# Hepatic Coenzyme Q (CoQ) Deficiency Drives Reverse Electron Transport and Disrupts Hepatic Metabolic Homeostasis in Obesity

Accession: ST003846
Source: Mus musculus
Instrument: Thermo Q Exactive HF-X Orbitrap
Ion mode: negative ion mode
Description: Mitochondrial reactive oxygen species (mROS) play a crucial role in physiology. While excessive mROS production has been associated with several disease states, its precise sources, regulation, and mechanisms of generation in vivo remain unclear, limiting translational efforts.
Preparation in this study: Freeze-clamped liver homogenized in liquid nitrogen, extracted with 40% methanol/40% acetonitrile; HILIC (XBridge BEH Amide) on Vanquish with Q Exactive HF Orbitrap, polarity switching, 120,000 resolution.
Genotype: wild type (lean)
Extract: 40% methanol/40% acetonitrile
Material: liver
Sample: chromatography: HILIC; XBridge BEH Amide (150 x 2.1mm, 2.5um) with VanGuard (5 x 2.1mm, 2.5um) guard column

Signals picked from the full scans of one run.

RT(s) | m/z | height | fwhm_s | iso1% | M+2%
100 | 202.860 | 1.1e5 | 17 | - | -
102 | 103.957 | 2.0e5 | 20 | - | -
102 | 95.980 | 5.3e4 | 34 | 14 | -
102 | 278.711 | 2.1e4 | 15 | - | -
103 | 101.061 | 1.9e5 | 19 | - | -
103 | 76.970 | 1.5e5 | 8 | - | -
103 | 181.010 | 7.9e4 | 22 | - | -
103 | 163.088 | 3.8e4 | 17 | - | -
103 | 96.977 | 3.0e4 | 54 | - | -
103 | 352.213 | 2.3e4 | 27 | - | -
103 | 899.586 | 1.9e4 | 14 | - | -
103 | 312.731 | 1.8e4 | 14 | - | -
104 | 223.020 | 1.7e5 | 29 | - | -
104 | 417.322 | 6.4e4 | 20 | 26 | -
104 | 165.041 | 6.3e4 | 21 | - | -
104 | 133.077 | 4.4e4 | 21 | - | -
104 | 313.079 | 3.3e4 | 16 | - | -
104 | 219.175 | 3.0e4 | 40 | - | -
104 | 216.924 | 2.7e4 | 48 | - | -
104 | 900.597 | 1.8e4 | 19 | - | -
105 | 233.030 | 1.7e5 | 16 | - | -
105 | 221.105 | 1.7e4 | 21 | - | -
107 | 247.843 | 2.1e5 | 19 | - | -
107 | 245.845 | 2.0e5 | 20 | - | -
107 | 82.030 | 9.5e4 | 68 | - | -
107 | 123.056 | 8.3e4 | 20 | - | -
107 | 176.984 | 8.0e4 | 11 | - | -
107 | 147.093 | 3.7e4 | 22 | - | -
107 | 137.072 | 2.7e4 | 25 | - | -
107 | 119.062 | 2.2e4 | 47 | - | -
107 | 81.046 | 2.1e4 | 17 | - | -
108 | 149.108 | 1.5e5 | 18 | 9 | -
108 | 135.093 | 4.7e4 | 18 | - | -
108 | 204.971 | 3.9e4 | 19 | - | -
108 | 196.025 | 3.7e4 | 13 | - | -
108 | 269.249 | 3.4e4 | 11 | - | -
110 | 129.056 | 1.7e5 | 6 | - | -
110 | 265.075 | 1.4e5 | 6 | - | -
110 | 185.155 | 1.2e5 | 6 | - | -
110 | 205.036 | 1.1e5 | 6 | - | -
110 | 267.091 | 9.6e4 | 6 | - | -
110 | 241.217 | 8.4e4 | 7 | - | -
110 | 177.041 | 7.8e4 | 6 | - | -
110 | 297.244 | 6.3e4 | 6 | - | -
110 | 501.322 | 5.3e4 | 7 | - | -
110 | 221.155 | 4.3e4 | 5 | - | -
110 | 213.186 | 4.1e4 | 6 | - | -
110 | 215.015 | 3.8e4 | 16 | - | -
110 | 337.237 | 3.6e4 | 8 | - | -
110 | 205.160 | 2.6e4 | 20 | - | -
111 | 213.113 | 1.9e5 | 5 | - | -
111 | 814.562 | 1.9e5 | 5 | 44 | -
111 | 143.108 | 1.8e5 | 5 | - | -
111 | 892.610 | 1.7e5 | 5 | 61 | 17
111 | 742.541 | 1.6e5 | 9 | 49 | -
111 | 129.092 | 1.5e5 | 18 | - | -
111 | 200.129 | 1.4e5 | 7 | - | -
111 | 861.553 | 1.4e5 | 4 | 58 | -
111 | 838.564 | 1.3e5 | 5 | 47 | -
111 | 145.087 | 1.3e5 | 5 | - | -
111 | 782.500 | 1.3e5 | 4 | - | -
111 | 909.552 | 1.3e5 | 4 | 50 | -
111 | 736.494 | 1.1e5 | 7 | - | -
111 | 881.521 | 8.9e4 | 4 | - | -
111 | 761.584 | 8.7e4 | 4 | 46 | -
111 | 890.595 | 6.8e4 | 7 | 81 | -
111 | 790.562 | 6.7e4 | 7 | 48 | -
111 | 400.098 | 6.2e4 | 9 | - | -
111 | 269.212 | 5.4e4 | 7 | - | -
111 | 760.495 | 5.4e4 | 8 | - | -
111 | 792.578 | 5.2e4 | 5 | 29 | -
111 | 95.025 | 5.1e4 | 5 | - | -
111 | 317.212 | 5.0e4 | 5 | - | -
111 | 832.513 | 4.8e4 | 6 | - | -
111 | 351.218 | 4.6e4 | 6 | - | -
111 | 722.514 | 4.6e4 | 9 | - | -
111 | 173.118 | 4.6e4 | 9 | - | -
111 | 145.077 | 4.3e4 | 6 | - | -
111 | 399.105 | 3.9e4 | 8 | - | -
111 | 712.494 | 3.8e4 | 8 | - | -
111 | 746.515 | 3.6e4 | 8 | - | -
111 | 349.202 | 3.3e4 | 10 | - | -
111 | 169.087 | 3.2e4 | 5 | - | -
111 | 159.103 | 3.1e4 | 8 | - | -
111 | 898.581 | 3.0e4 | 34 | - | -
111 | 187.098 | 2.0e4 | 16 | - | -
111 | 214.833 | 1.9e4 | 17 | - | -
112 | 335.223 | 1.2e5 | 5 | - | -
112 | 115.040 | 6.7e4 | 9 | - | -
112 | 331.192 | 5.4e4 | 8 | - | -
112 | 596.288 | 4.0e4 | 12 | - | -
114 | 269.746 | 1.5e5 | 11 | - | -
114 | 265.750 | 1.0e5 | 12 | - | -
114 | 333.207 | 9.5e4 | 8 | 20 | -
114 | 227.794 | 8.4e4 | 8 | - | -
114 | 137.918 | 8.0e4 | 5 | - | -
114 | 165.056 | 7.6e4 | 5 | - | -
114 | 361.202 | 5.6e4 | 5 | - | -
114 | 493.244 | 5.3e4 | 5 | - | -
114 | 159.030 | 3.9e4 | 5 | - | -
114 | 405.265 | 3.4e4 | 6 | - | -
114 | 140.987 | 3.3e4 | 5 | - | -
114 | 312.731 | 3.2e4 | 5 | - | -
114 | 94.975 | 2.1e4 | 50 | - | -
114 | 716.525 | 1.9e4 | 8 | - | -
114 | 162.104 | 1.8e4 | 29 | - | -
115 | 101.061 | 1.9e5 | 9 | - | -
115 | 398.101 | 1.7e5 | 9 | - | -
115 | 136.967 | 1.3e5 | 46 | - | -
115 | 78.919 | 1.0e5 | 5 | - | -
115 | 114.902 | 8.3e4 | 23 | - | -
115 | 138.965 | 6.5e4 | 21 | - | -
115 | 92.977 | 5.1e4 | 44 | - | -
115 | 271.744 | 4.8e4 | 11 | - | -
115 | 116.899 | 2.5e4 | 42 | - | -
116 | 103.957 | 2.1e5 | 6 | - | -
116 | 619.289 | 1.9e5 | 5 | - | -
116 | 114.921 | 1.7e5 | 21 | - | -
116 | 149.945 | 1.6e5 | 60 | - | -
116 | 171.103 | 1.3e5 | 10 | 11 | -
116 | 114.920 | 1.2e5 | 21 | - | -
116 | 524.299 | 8.5e4 | 5 | - | -
116 | 98.907 | 6.9e4 | 19 | - | -
116 | 116.900 | 3.7e4 | 44 | - | -
118 | 125.036 | 1.6e5 | 5 | - | -
118 | 105.955 | 9.7e4 | 36 | - | -
118 | 161.885 | 6.6e4 | 17 | - | -
118 | 278.711 | 5.9e4 | 9 | - | -
118 | 117.019 | 5.3e4 | 8 | - | -
118 | 180.034 | 4.2e4 | 8 | - | -
118 | 189.004 | 3.9e4 | 7 | - | -
118 | 236.093 | 3.8e4 | 8 | - | -
118 | 139.916 | 3.6e4 | 19 | - | -
118 | 274.716 | 3.5e4 | 9 | - | -
118 | 100.905 | 2.5e4 | 17 | - | -
119 | 117.056 | 1.6e5 | 7 | - | -
119 | 151.051 | 1.2e5 | 5 | - | -
119 | 276.714 | 7.7e4 | 11 | - | -
119 | 205.834 | 5.2e4 | 8 | - | -
119 | 595.289 | 4.7e4 | 4 | - | -
119 | 203.836 | 3.2e4 | 8 | - | -
119 | 138.020 | 2.0e4 | 35 | - | -
120 | 158.870 | 1.8e5 | 7 | - | -
120 | 167.852 | 1.8e5 | 5 | - | -
120 | 291.793 | 1.5e5 | 5 | - | -
120 | 156.872 | 1.2e5 | 7 | - | -
120 | 293.791 | 8.5e4 | 8 | - | -
120 | 409.236 | 8.4e4 | 5 | - | -
120 | 171.848 | 7.7e4 | 5 | - | -
120 | 289.794 | 7.4e4 | 7 | - | -
120 | 142.917 | 6.7e4 | 5 | - | -
120 | 140.919 | 6.2e4 | 5 | - | -
120 | 272.944 | 5.8e4 | 5 | - | -
120 | 160.868 | 5.5e4 | 7 | - | -
120 | 270.946 | 5.3e4 | 5 | - | -
120 | 144.854 | 4.9e4 | 7 | - | -
120 | 311.697 | 3.6e4 | 5 | - | -
120 | 183.865 | 3.5e4 | 7 | - | -
120 | 226.871 | 3.4e4 | 5 | - | -
120 | 313.696 | 3.3e4 | 8 | - | -
120 | 280.709 | 3.1e4 | 9 | - | -
120 | 246.063 | 2.7e4 | 5 | - | -
120 | 597.304 | 2.5e4 | 4 | - | -
120 | 181.867 | 2.3e4 | 9 | - | -
120 | 160.849 | 1.9e4 | 9 | - | -
120 | 149.072 | 1.8e4 | 28 | - | -
121 | 99.006 | 2.0e5 | 8 | - | -
121 | 111.020 | 1.7e5 | 5 | - | -
121 | 76.970 | 1.6e5 | 19 | - | -
121 | 179.919 | 1.3e5 | 33 | - | -
121 | 132.982 | 7.2e4 | 40 | - | -
121 | 196.994 | 6.0e4 | 24 | - | -
121 | 273.886 | 4.7e4 | 44 | - | -
121 | 202.026 | 3.2e4 | 56 | - | -
121 | 139.915 | 2.3e4 | 17 | - | -
121 | 416.976 | 2.2e4 | 27 | - | -
121 | 353.233 | 2.0e4 | 9 | - | -
121 | 241.108 | 2.0e4 | 9 | - | -
121 | 156.999 | 1.9e4 | 34 | - | -
121 | 845.679 | 1.9e4 | 11 | - | -
123 | 374.992 | 9.4e4 | 48 | - | -
123 | 143.916 | 9.0e4 | 19 | - | -
123 | 176.984 | 8.5e4 | 37 | - | -
123 | 181.917 | 6.9e4 | 20 | - | -
123 | 99.926 | 4.2e4 | 18 | - | -
123 | 96.977 | 3.3e4 | 25 | - | -
123 | 134.895 | 2.8e4 | 15 | - | -
123 | 283.029 | 2.3e4 | 37 | - | -
124 | 381.009 | 1.2e5 | 37 | - | -
124 | 206.082 | 9.8e4 | 8 | - | -
124 | 571.289 | 8.5e4 | 5 | - | -
124 | 174.017 | 8.5e4 | 7 | - | -
124 | 140.986 | 5.3e4 | 16 | - | -
124 | 229.058 | 4.8e4 | 5 | - | -
124 | 134.837 | 4.2e4 | 17 | - | -
124 | 456.995 | 3.7e4 | 19 | - | -
124 | 132.841 | 3.3e4 | 18 | - | -
124 | 163.882 | 2.8e4 | 50 | - | -
124 | 135.929 | 2.7e4 | 32 | - | -
124 | 347.186 | 2.0e4 | 7 | - | -
124 | 141.078 | 1.9e4 | 72 | - | -
124 | 187.840 | 1.9e4 | 4 | - | -
125 | 173.958 | 5.3e4 | 32 | - | -
125 | 328.984 | 3.4e4 | 33 | - | -
125 | 202.109 | 3.4e4 | 14 | - | -
125 | 224.023 | 2.5e4 | 14 | - | -
125 | 114.934 | 2.4e4 | 31 | - | -
127 | 111.009 | 8.5e4 | 12 | - | -
127 | 182.922 | 4.9e4 | 10 | - | -
127 | 192.067 | 2.3e4 | 5 | - | -
128 | 249.841 | 1.6e5 | 31 | - | -
128 | 154.947 | 1.3e5 | 23 | - | -
128 | 181.010 | 1.2e5 | 36 | - | -
128 | 246.981 | 9.4e4 | 33 | - | -
128 | 236.759 | 9.0e4 | 11 | - | -
128 | 338.999 | 8.9e4 | 33 | - | -
128 | 421.002 | 4.3e4 | 31 | - | -
128 | 463.012 | 3.7e4 | 32 | - | -
128 | 232.979 | 3.2e4 | 25 | - | -
128 | 345.016 | 3.2e4 | 31 | - | -
128 | 251.838 | 2.8e4 | 28 | - | -
128 | 414.054 | 2.8e4 | 5 | - | -
128 | 201.855 | 2.4e4 | 32 | - | -
128 | 203.853 | 2.3e4 | 14 | - | -
128 | 195.906 | 2.2e4 | 16 | - | -
128 | 238.757 | 2.2e4 | 11 | - | -
128 | 100.986 | 1.9e4 | 32 | - | -
130 | 227.067 | 1.9e5 | 6 | - | -
130 | 71.014 | 1.2e5 | 10 | - | -
130 | 194.906 | 1.2e5 | 15 | - | -
130 | 111.020 | 1.1e5 | 6 | - | -
130 | 305.023 | 7.9e4 | 38 | - | -
130 | 287.089 | 6.7e4 | 6 | - | -
130 | 322.967 | 5.7e4 | 33 | - | -
130 | 179.038 | 4.6e4 | 31 | - | -
130 | 182.921 | 4.5e4 | 13 | - | -
130 | 530.279 | 4.1e4 | 6 | - | -
130 | 404.970 | 4.1e4 | 31 | - | -
130 | 270.942 | 3.7e4 | 31 | - | -
130 | 174.955 | 3.4e4 | 31 | - | -
130 | 142.996 | 2.3e4 | 15 | - | -
130 | 180.942 | 1.8e4 | 7 | - | -
130 | 210.898 | 1.8e4 | 6 | - | -
131 | 112.988 | 1.1e5 | 10 | - | -
131 | 134.894 | 3.8e4 | 28 | - | -
131 | 108.022 | 2.1e4 | 8 | - | -
131 | 217.061 | 2.0e4 | 56 | - | -
131 | 410.987 | 1.9e4 | 29 | - | -
133 | 467.302 | 1.8e5 | 7 | 27 | -
133 | 407.280 | 1.4e5 | 8 | 17 | -
133 | 405.265 | 3.9e4 | 7 | - | -
133 | 280.957 | 3.1e4 | 32 | - | -
133 | 444.963 | 1.8e4 | 29 | - | -
134 | 103.957 | 1.5e5 | 18 | - | -
134 | 204.971 | 7.2e4 | 21 | - | -
134 | 383.863 | 5.4e4 | 5 | - | -
134 | 188.939 | 2.2e4 | 29 | - | -
135 | 495.260 | 1.7e5 | 7 | 27 | -
135 | 165.005 | 1.6e5 | 5 | - | -
135 | 76.970 | 1.4e5 | 16 | - | -
135 | 298.925 | 1.4e5 | 5 | - | -
135 | 385.861 | 7.0e4 | 6 | - | -
135 | 154.026 | 6.8e4 | 6 | - | -
135 | 117.929 | 6.5e4 | 31 | - | -
135 | 198.029 | 5.6e4 | 5 | - | -
135 | 263.012 | 4.3e4 | 33 | - | -
135 | 252.970 | 3.3e4 | 38 | - | -
135 | 332.982 | 3.3e4 | 38 | - | -
135 | 254.961 | 2.8e4 | 32 | - | -
135 | 149.028 | 2.7e4 | 7 | - | -
135 | 185.007 | 2.1e4 | 5 | - | -
135 | 202.988 | 1.9e4 | 41 | - | -
136 | 277.020 | 1.6e5 | 5 | - | -
136 | 103.004 | 1.5e5 | 6 | - | -
136 | 75.009 | 1.4e5 | 6 | - | -
136 | 294.047 | 8.5e4 | 5 | - | -
136 | 496.117 | 3.9e4 | 6 | - | -
136 | 496.099 | 3.4e4 | 6 | - | -
136 | 165.056 | 3.2e4 | 9 | - | -
136 | 238.877 | 3.2e4 | 32 | - | -
136 | 165.019 | 2.5e4 | 11 | - | -
136 | 135.971 | 1.9e4 | 32 | - | -
136 | 139.897 | 1.9e4 | 12 | - | -
138 | 586.133 | 1.5e5 | 5 | 27 | 31
138 | 494.120 | 1.4e5 | 6 | - | -
138 | 603.160 | 9.1e4 | 5 | - | -
138 | 130.087 | 5.1e4 | 8 | - | -
138 | 84.009 | 3.8e4 | 13 | - | -
138 | 236.879 | 3.5e4 | 35 | - | -
138 | 570.106 | 2.6e4 | 5 | - | -
138 | 184.919 | 2.4e4 | 28 | - | -
138 | 268.851 | 2.3e4 | 23 | - | -
138 | 144.030 | 2.0e4 | 13 | - | -
138 | 258.987 | 1.8e4 | 32 | - | -
138 | 336.776 | 1.8e4 | 24 | - | -
139 | 85.030 | 2.0e5 | 19 | - | -
139 | 276.036 | 1.6e5 | 12 | 11 | -
139 | 180.924 | 1.5e5 | 29 | - | -
139 | 253.031 | 1.5e5 | 14 | - | -
139 | 83.014 | 1.3e5 | 13 | - | -
139 | 364.125 | 8.8e4 | 5 | - | -
139 | 221.030 | 6.4e4 | 13 | - | -
139 | 346.114 | 5.9e4 | 6 | - | -
139 | 115.004 | 5.8e4 | 14 | - | -
139 | 275.052 | 4.8e4 | 13 | - | -
139 | 250.057 | 4.5e4 | 12 | - | -
139 | 118.015 | 4.4e4 | 12 | - | -
139 | 127.004 | 2.8e4 | 12 | - | -
139 | 122.976 | 2.6e4 | 12 | - | -
139 | 162.041 | 2.2e4 | 10 | - | -
139 | 189.004 | 2.2e4 | 10 | - | -
139 | 127.948 | 2.0e4 | 10 | - | -
139 | 114.936 | 1.7e4 | 33 | - | -
140 | 191.020 | 1.9e5 | 29 | 7 | -
140 | 258.026 | 1.2e5 | 12 | - | -
140 | 383.047 | 8.4e4 | 9 | - | -
140 | 175.025 | 7.9e4 | 8 | - | -
140 | 381.079 | 7.8e4 | 9 | 28 | -
140 | 382.063 | 7.4e4 | 8 | - | -
140 | 181.917 | 5.9e4 | 10 | - | -
140 | 101.024 | 5.7e4 | 14 | - | -
140 | 130.015 | 4.8e4 | 12 | - | -
140 | 337.015 | 3.4e4 | 9 | - | -
140 | 181.012 | 3.2e4 | 12 | - | -
140 | 184.907 | 2.4e4 | 7 | - | -
140 | 272.905 | 2.4e4 | 8 | - | -
140 | 172.025 | 2.4e4 | 10 | - | -
140 | 140.956 | 2.1e4 | 75 | - | -
141 | 255.012 | 5.2e4 | 10 | - | -
141 | 350.109 | 4.5e4 | 8 | - | -
141 | 332.099 | 4.5e4 | 7 | - | -
141 | 270.908 | 4.1e4 | 9 | - | -
141 | 194.991 | 3.2e4 | 12 | - | -
141 | 272.039 | 3.2e4 | 12 | - | -
141 | 169.012 | 2.9e4 | 10 | - | -
141 | 279.036 | 2.9e4 | 5 | - | -
141 | 288.951 | 2.7e4 | 13 | - | -
141 | 414.985 | 2.7e4 | 33 | - | -
141 | 128.035 | 2.6e4 | 13 | - | -
141 | 278.052 | 2.2e4 | 5 | - | -
141 | 270.977 | 1.8e4 | 18 | - | -
141 | 330.998 | 1.8e4 | 9 | - | -
143 | 428.112 | 1.0e5 | 13 | 24 | 36
143 | 177.041 | 4.7e4 | 14 | - | -
143 | 127.001 | 3.8e4 | 44 | - | -
143 | 511.255 | 2.4e4 | 9 | - | -
143 | 352.946 | 2.2e4 | 28 | - | -
143 | 159.086 | 2.1e4 | 10 | - | -
144 | 99.006 | 1.9e5 | 19 | - | -
144 | 101.061 | 1.8e5 | 17 | - | -
144 | 236.759 | 1.4e5 | 9 | - | -
144 | 181.051 | 1.3e5 | 7 | - | -
144 | 182.922 | 5.4e4 | 13 | - | -
144 | 240.964 | 3.7e4 | 33 | 29 | -
144 | 291.945 | 3.6e4 | 12 | - | -
144 | 168.912 | 3.4e4 | 10 | - | -
144 | 373.078 | 3.3e4 | 7 | - | -
144 | 180.943 | 3.3e4 | 7 | - | -
144 | 346.929 | 2.7e4 | 32 | - | -
144 | 238.757 | 2.5e4 | 8 | - | -
144 | 99.045 | 2.4e4 | 14 | - | -
144 | 355.067 | 2.4e4 | 7 | - | -
144 | 387.026 | 2.3e4 | 31 | - | -
144 | 237.008 | 2.3e4 | 12 | - | -
144 | 216.944 | 2.2e4 | 20 | - | -
146 | 256.996 | 1.3e5 | 37 | - | -
146 | 178.944 | 9.9e4 | 9 | - | -
146 | 204.971 | 7.8e4 | 9 | - | -
146 | 362.960 | 4.0e4 | 29 | - | -
146 | 286.974 | 3.7e4 | 33 | - | -
146 | 180.942 | 2.4e4 | 10 | - | -
146 | 162.960 | 2.4e4 | 12 | - | -
146 | 486.973 | 2.3e4 | 31 | - | -
146 | 310.935 | 2.0e4 | 28 | - | -
146 | 428.932 | 1.8e4 | 28 | - | -
146 | 272.934 | 1.8e4 | 10 | - | -
147 | 190.054 | 5.0e4 | 8 | - | -
147 | 156.067 | 3.4e4 | 9 | - | -
147 | 236.048 | 3.0e4 | 8 | - | -
147 | 182.940 | 1.9e4 | 9 | - | -
148 | 134.837 | 4.9e4 | 19 | - | -
149 | 118.970 | 1.1e5 | 28 | - | -
149 | 157.872 | 9.7e4 | 17 | - | -
149 | 136.892 | 7.2e4 | 4 | - | -
149 | 157.871 | 4.2e4 | 27 | - | -
149 | 211.986 | 4.2e4 | 6 | - | -
149 | 231.946 | 3.5e4 | 5 | - | -
149 | 222.937 | 3.4e4 | 8 | - | -
149 | 140.925 | 3.2e4 | 16 | - | -
149 | 141.108 | 2.6e4 | 14 | - | -
149 | 233.943 | 2.6e4 | 5 | - | -
149 | 180.926 | 2.3e4 | 5 | - | -
149 | 214.833 | 2.1e4 | 55 | - | -
151 | 227.794 | 9.3e4 | 42 | - | -
151 | 393.265 | 4.0e4 | 6 | - | -
151 | 170.024 | 3.0e4 | 5 | - | -
151 | 198.892 | 2.9e4 | 9 | - | -
151 | 232.951 | 2.6e4 | 12 | - | -
151 | 314.954 | 2.0e4 | 9 | - | -
152 | 274.962 | 5.1e4 | 15 | - | -
